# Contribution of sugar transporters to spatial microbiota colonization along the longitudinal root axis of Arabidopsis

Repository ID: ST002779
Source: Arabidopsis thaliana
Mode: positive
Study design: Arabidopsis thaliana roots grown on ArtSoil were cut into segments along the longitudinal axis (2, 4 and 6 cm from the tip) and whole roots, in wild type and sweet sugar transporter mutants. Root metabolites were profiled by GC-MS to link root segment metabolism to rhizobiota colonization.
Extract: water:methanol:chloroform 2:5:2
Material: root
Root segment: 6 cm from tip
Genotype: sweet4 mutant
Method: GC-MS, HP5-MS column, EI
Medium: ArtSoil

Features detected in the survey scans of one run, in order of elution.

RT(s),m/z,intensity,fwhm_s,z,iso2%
1146,82.0,5.5e3,2,-,-
1146,184.0,4.3e3,2,-,-
1146,305.1,4.2e3,2,-,-
1146,231.1,3.7e3,2,-,-
1146,246.1,3.2e3,2,-,-
1146,233.1,2.6e3,2,-,-
1146,243.1,1.5e4,2,1,-
1146,218.1,1.3e4,2,-,-
1146,200.1,1.3e4,2,1,11
1146,289.1,1.0e4,2,1,21
1146,319.1,8.2e3,2,1,20
1146,331.1,7.0e3,2,1,-
1146,189.0,6.0e3,3,-,-
1146,229.1,6.0e3,2,-,-
1146,156.1,5.7e3,2,-,-
1146,245.1,4.7e3,2,-,-
1146,274.1,3.2e3,2,-,-
1146,230.1,3.1e3,2,-,-
1146,220.0,2.4e3,1,-,-
1146,155.0,3.4e3,3,-,-
1146,203.0,2.5e3,4,-,-
1147,101.0,3.0e3,9,-,-
1147,263.0,2.6e3,2,-,-
1147,205.1,1.8e4,3,-,-
1147,280.1,7.0e3,2,-,-
1147,193.0,6.2e3,2,-,-
1147,192.0,4.4e3,3,-,-
1147,251.0,4.4e3,2,-,-
1147,87.0,4.3e3,2,-,-
1147,299.0,3.2e3,4,-,-
1148,325.0,2.0e4,2,1,-
1148,265.0,1.8e4,2,-,-
1148,191.0,1.6e4,3,-,-
1148,133.0,1.5e4,3,-,-
1148,279.1,1.5e4,2,-,-
1148,399.0,1.4e4,2,1,-
1148,339.1,1.3e4,2,1,-
1148,461.0,1.1e4,2,1,-
1148,145.1,1.1e4,2,-,-
1148,489.1,1.0e4,2,1,-
1148,475.0,1.0e4,2,1,-
1148,459.0,6.9e3,2,1,-
1148,206.1,6.5e3,3,-,-
1148,413.0,6.3e3,2,1,-
1148,266.0,5.8e3,2,-,-
1148,385.0,5.3e3,2,-,-
1148,249.0,5.3e3,2,1,-
1148,353.1,5.0e3,2,-,-
1148,579.2,4.3e3,2,1,22
1148,473.0,4.0e3,1,1,-
1148,487.1,4.0e3,2,1,-
1148,533.0,3.9e3,2,1,-
1148,285.0,3.6e3,2,1,-
1148,491.1,3.5e3,2,1,21
1148,323.0,3.5e3,2,-,-
1148,462.9,3.4e3,2,1,16
1148,387.0,3.0e3,2,1,23
1148,563.2,2.9e3,2,1,-
1148,577.2,9.8e3,2,1,-
1148,535.0,6.2e3,2,1,-
1148,132.0,3.4e3,5,-,-
1148,477.0,3.4e3,2,1,16
1148,177.0,3.3e3,3,-,-
1148,235.1,3.2e3,2,1,-
1148,163.0,2.9e3,3,-,-
1148,443.1,2.4e3,2,-,-
1156,204.1,9.9e3,5,-,-
1156,169.0,2.7e3,3,-,-
1156,361.2,8.3e3,2,1,19
1156,271.1,2.5e3,3,-,-
1157,219.1,3.4e3,4,-,-
1159,91.0,4.7e3,2,-,-
1159,206.1,3.0e3,2,-,-
1160,239.1,2.7e3,2,-,-
1160,203.0,2.5e3,2,-,-
1160,371.3,1.1e4,2,1,8
1167,361.1,6.2e3,2,1,19
1167,267.0,3.1e3,2,-,-
1169,179.0,5.4e3,2,-,-
1171,221.1,6.7e3,2,1,20
1171,219.1,5.9e3,2,-,-
1171,128.1,5.2e3,2,-,-
1171,295.0,3.4e3,2,-,-
1171,157.0,3.3e3,2,-,-
1171,116.0,3.1e3,2,-,-
1171,100.0,2.7e3,2,-,-
1171,283.0,2.4e3,2,-,-
1171,218.1,1.9e4,2,-,-
1171,246.1,1.5e4,2,1,14
1171,232.1,1.2e4,2,1,13
1171,191.0,8.7e3,3,1,-
1171,345.2,6.1e3,2,1,24
1171,355.1,4.5e3,2,1,22
1171,260.1,4.4e3,2,1,19
1171,70.0,3.8e3,2,-,-
1171,273.1,3.8e3,2,-,-
1171,142.0,3.8e3,2,-,-
1171,68.0,3.3e3,2,-,-
1171,258.1,3.3e3,2,-,-
1171,158.0,2.9e3,2,-,-
1171,445.2,2.8e3,1,1,26
1171,212.1,2.5e3,2,-,-
1171,102.0,2.5e3,2,-,-
1171,214.1,2.5e3,2,-,-
1171,373.2,5.3e3,1,-,-
1175,117.0,1.1e4,2,1,-
1175,132.0,7.1e3,2,-,-
1175,397.3,7.3e3,2,1,-
1175,145.0,4.8e3,2,-,-
1177,261.1,3.8e3,2,-,-
1180,204.1,1.1e4,2,-,-
1183,361.1,2.5e3,4,-,-
1185,221.0,2.9e3,2,-,-
1186,332.1,2.7e3,2,-,-
1192,465.3,4.3e3,2,1,-
1197,181.0,5.8e3,2,-,-
1197,184.0,3.4e3,2,-,-
1197,114.0,3.1e3,2,-,-
1197,206.1,2.2e4,2,-,-
1197,247.1,2.0e4,2,1,24
1197,347.2,1.9e4,2,1,-
1197,145.1,1.8e4,2,-,-
1197,306.1,1.7e4,2,-,-
1197,241.1,1.7e4,2,-,-
1197,293.1,1.6e4,2,1,-
1197,232.1,1.6e4,2,-,-
1197,233.1,1.5e4,2,-,-
1197,101.0,1.5e4,2,-,-
1197,435.2,1.4e4,2,-,-
1197,183.0,1.3e4,2,-,-
1197,81.1,1.3e4,2,-,-
1197,177.0,1.2e4,2,1,20
1197,142.1,1.2e4,2,-,-
1197,227.1,1.2e4,2,-,-
1197,113.0,1.1e4,2,-,-
1197,163.0,1.1e4,2,1,-
1197,317.1,1.1e4,2,-,-
1197,199.1,1.1e4,2,1,-
1197,109.0,9.7e3,2,-,-
1197,141.0,9.6e3,2,-,-
1197,175.0,9.3e3,2,-,-
1197,173.0,9.2e3,2,-,-
1197,89.0,8.9e3,2,-,-
1197,255.1,8.9e3,2,-,-
1197,116.0,8.8e3,2,-,-
1197,201.1,8.8e3,2,-,-
1197,115.0,8.7e3,2,-,-
1197,303.1,8.4e3,2,-,-
1197,318.1,7.5e3,2,-,-
1197,161.0,6.9e3,2,-,-
1197,87.0,6.7e3,2,-,-
1197,304.1,6.7e3,2,-,-
1197,289.1,6.4e3,2,-,-
1197,153.0,6.4e3,2,-,-
1197,242.1,6.1e3,2,-,-
1197,151.0,6.1e3,2,1,-
1197,464.2,5.9e3,2,-,-
1197,202.1,5.5e3,2,-,-
1197,85.0,5.5e3,3,-,-
1197,228.1,5.1e3,2,-,-
1197,99.0,5.0e3,2,-,-
1197,275.1,4.9e3,2,1,-
1197,234.1,4.8e3,2,-,-
1197,353.1,4.8e3,2,-,-
1197,373.1,4.7e3,2,-,-
1197,185.0,4.7e3,2,-,-
1197,235.0,4.5e3,2,1,-
1197,256.0,3.5e3,2,-,-
1197,88.0,3.4e3,2,-,-
1197,278.1,3.0e3,2,-,-
1197,290.1,2.7e3,2,-,-
1198,291.1,2.4e4,2,-,-
1198,450.3,2.1e4,2,-,-
1198,327.0,2.0e4,2,1,28
1198,265.0,1.9e4,2,1,-
1198,279.1,1.6e4,2,-,-
1198,416.1,1.2e4,2,-,-
1198,399.0,1.1e4,2,1,-
1198,307.1,1.0e4,2,1,20
1198,292.1,1.0e4,2,-,-
1198,102.1,1.0e4,2,-,-
1198,433.1,9.7e3,2,1,-
1198,359.1,9.4e3,2,-,-
1198,489.1,8.2e3,2,1,-
1198,475.0,7.2e3,2,1,-
1198,280.1,6.5e3,2,-,-
1198,463.2,6.5e3,2,-,-
1198,349.1,6.3e3,2,1,17
1198,139.0,6.0e3,2,-,-
1198,83.0,5.8e3,3,-,-
1198,277.1,5.6e3,2,-,-
1198,187.0,5.2e3,2,-,-
1198,335.1,5.0e3,2,1,25
1198,374.1,4.4e3,2,1,20
1198,251.0,4.0e3,2,-,-
1198,285.1,3.6e3,2,-,-
1198,467.2,3.6e3,2,1,-
1198,377.1,3.6e3,2,-,-
1198,154.0,3.5e3,2,-,-
1198,465.2,3.2e3,1,-,-
